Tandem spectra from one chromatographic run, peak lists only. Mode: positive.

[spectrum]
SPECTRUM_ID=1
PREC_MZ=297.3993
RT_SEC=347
mass/charge norm. int.
-----------------------
121.0267    48
149.0226    991
150.0256    999
205.0889    134
206.0882    371
280.1651    598

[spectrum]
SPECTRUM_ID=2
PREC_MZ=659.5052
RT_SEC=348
mass/charge norm. int.
-----------------------
59.0615     56
299.3439    27
299.3556    43
376.2570    61
471.3960    193
496.4487    40
583.4511    130
601.4614    162
642.4987    23
659.5132    999

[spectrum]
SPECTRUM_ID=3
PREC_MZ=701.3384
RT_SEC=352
mass/charge norm. int.
-----------------------
184.0735    600
339.2936    34
521.5157    69
539.5136    32
552.4764    43
575.5057    999
603.5152    90

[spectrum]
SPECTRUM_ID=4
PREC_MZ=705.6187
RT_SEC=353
mass/charge norm. int.
-----------------------
124.9996    36
184.0730    999
185.0759    463
186.0774    213
687.5677    82
703.3278    41

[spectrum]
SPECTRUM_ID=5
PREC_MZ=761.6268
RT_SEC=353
mass/charge norm. int.
-----------------------
184.0733    300
576.5087    61
620.5319    43
703.5757    999

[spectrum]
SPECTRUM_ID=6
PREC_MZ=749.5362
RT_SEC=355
mass/charge norm. int.
-----------------------
184.0728    952
185.0789    121
282.2812    41
298.3498    272
577.5141    999
577.5486    238
691.5248    106
731.5617    87
749.5273    365

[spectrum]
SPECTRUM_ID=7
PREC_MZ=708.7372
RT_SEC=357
mass/charge norm. int.
-----------------------
125.0004    66
184.0735    999
185.0761    598
186.0780    340
706.2841    91

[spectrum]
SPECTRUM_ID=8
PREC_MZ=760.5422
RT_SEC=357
mass/charge norm. int.
-----------------------
184.0736    999
339.2929    40
575.5050    908
603.5363    170
619.5288    366

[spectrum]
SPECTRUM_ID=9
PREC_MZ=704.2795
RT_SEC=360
mass/charge norm. int.
-----------------------
184.0734    999
185.0761    192
686.5680    46

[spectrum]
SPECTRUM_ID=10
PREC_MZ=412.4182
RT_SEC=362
mass/charge norm. int.
-----------------------
62.0615     22
72.0805     6
310.3501    13
324.3268    161
338.3390    28
371.3601    5
394.4115    28
395.3964    129
412.4193    999

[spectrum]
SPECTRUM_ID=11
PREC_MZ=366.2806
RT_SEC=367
mass/charge norm. int.
-----------------------
88.1135     999

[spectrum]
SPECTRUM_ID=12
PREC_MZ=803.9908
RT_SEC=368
mass/charge norm. int.
-----------------------
184.0748    637
413.2620    908
413.4176    354
604.5341    166
604.5528    560
605.5765    207
618.5283    293
618.5563    999
618.5724    168
619.5469    168

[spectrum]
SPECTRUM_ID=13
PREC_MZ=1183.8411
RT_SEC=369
mass/charge norm. int.
-----------------------
732.5493    49
733.5622    55
754.5322    58
755.5403    46
805.5460    62
806.5760    100
807.5724    76
828.5509    345
829.5608    119
1183.8362   999

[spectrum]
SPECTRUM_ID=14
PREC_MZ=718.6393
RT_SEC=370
mass/charge norm. int.
-----------------------
124.9993    41
184.0726    999
185.0757    281
700.5839    81
716.2997    31

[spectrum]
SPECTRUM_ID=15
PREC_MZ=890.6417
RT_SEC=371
mass/charge norm. int.
-----------------------
184.0725    83
613.5539    570
705.5788    132
832.5847    999
873.5801    229

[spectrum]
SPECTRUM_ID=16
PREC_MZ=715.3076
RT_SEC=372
mass/charge norm. int.
-----------------------
184.0729    123
313.2884    225
573.4820    391
574.4641    58
574.4974    999
574.5262    174
600.4985    638
600.5472    178

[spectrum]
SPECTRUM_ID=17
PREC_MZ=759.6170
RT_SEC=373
mass/charge norm. int.
-----------------------
125.0002    75
184.0730    999
185.0757    421
757.1487    124

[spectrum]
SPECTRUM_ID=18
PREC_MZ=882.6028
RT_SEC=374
mass/charge norm. int.
-----------------------
184.0730    114
605.5530    138
782.5682    55
865.5727    12
865.5997    6
882.6011    999

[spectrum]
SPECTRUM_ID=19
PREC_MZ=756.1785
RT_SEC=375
mass/charge norm. int.
-----------------------
184.0737    999
576.5572    257
576.5835    264
599.5011    183
615.5372    171
627.5269    466
697.4620    141
732.5522    174
738.6077    187
738.6462    432

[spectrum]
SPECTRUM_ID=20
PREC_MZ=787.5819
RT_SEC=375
mass/charge norm. int.
-----------------------
184.0720    904
185.0780    182
186.0773    255
340.2944    216
602.5223    787
603.5338    117
646.4940    999
743.4532    133
744.4680    450
770.5713    396

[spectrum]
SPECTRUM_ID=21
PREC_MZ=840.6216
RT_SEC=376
mass/charge norm. int.
-----------------------
655.5654    117
699.5343    999
782.5704    252

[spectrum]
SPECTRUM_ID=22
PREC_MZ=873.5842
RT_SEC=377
mass/charge norm. int.
-----------------------
184.0721    75
605.5587    67
613.5563    999
649.5312    53
688.6396    92
699.5375    56
758.5651    365
758.6127    37
873.5881    435

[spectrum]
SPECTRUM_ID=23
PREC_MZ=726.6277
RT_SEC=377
mass/charge norm. int.
-----------------------
262.2527    322
280.2639    36
528.5142    150
546.5248    492
564.5311    80
708.5773    999

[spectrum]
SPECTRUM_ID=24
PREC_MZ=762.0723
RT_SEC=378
mass/charge norm. int.
-----------------------
125.0003    34
184.0719    999
185.0762    286
186.0774    228
187.0809    33
564.5435    77
577.5164    122
582.5598    44

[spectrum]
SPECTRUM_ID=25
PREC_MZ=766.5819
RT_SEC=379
mass/charge norm. int.
-----------------------
623.5029    66
624.5054    108
625.5123    999

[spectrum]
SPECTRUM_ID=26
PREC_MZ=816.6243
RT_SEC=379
mass/charge norm. int.
-----------------------
184.0729    124
631.5571    115
758.5690    999

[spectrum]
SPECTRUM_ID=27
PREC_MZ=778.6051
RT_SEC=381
mass/charge norm. int.
-----------------------
184.0735    999
579.5402    54
591.5389    118
592.5375    145
593.5436    709
599.5033    68
603.5307    96
623.5067    101
637.5144    158
720.5563    772

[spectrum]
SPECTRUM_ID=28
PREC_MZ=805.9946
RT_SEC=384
mass/charge norm. int.
-----------------------
184.0724    831
605.5474    251
606.5580    243
623.4888    51
649.5238    48
746.5488    32
747.5745    999
804.0022    111

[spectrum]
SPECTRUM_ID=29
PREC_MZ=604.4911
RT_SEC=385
mass/charge norm. int.
-----------------------
149.0942    54
163.1092    34
191.1060    37
288.1927    69
290.2102    118
334.2010    176
427.2311    34
569.4586    64
587.4789    38
604.4918    999

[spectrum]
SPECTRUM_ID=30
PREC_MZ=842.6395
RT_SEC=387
mass/charge norm. int.
-----------------------
184.0723    124
656.5682    36
657.5705    197
701.5425    51
784.5844    999

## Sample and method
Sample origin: Mus musculus
Sample: treatment: high-fat diet plus streptozotocin; material: dorsal root ganglia; strain: C57BL/6; time: 24 weeks of age
Dataset: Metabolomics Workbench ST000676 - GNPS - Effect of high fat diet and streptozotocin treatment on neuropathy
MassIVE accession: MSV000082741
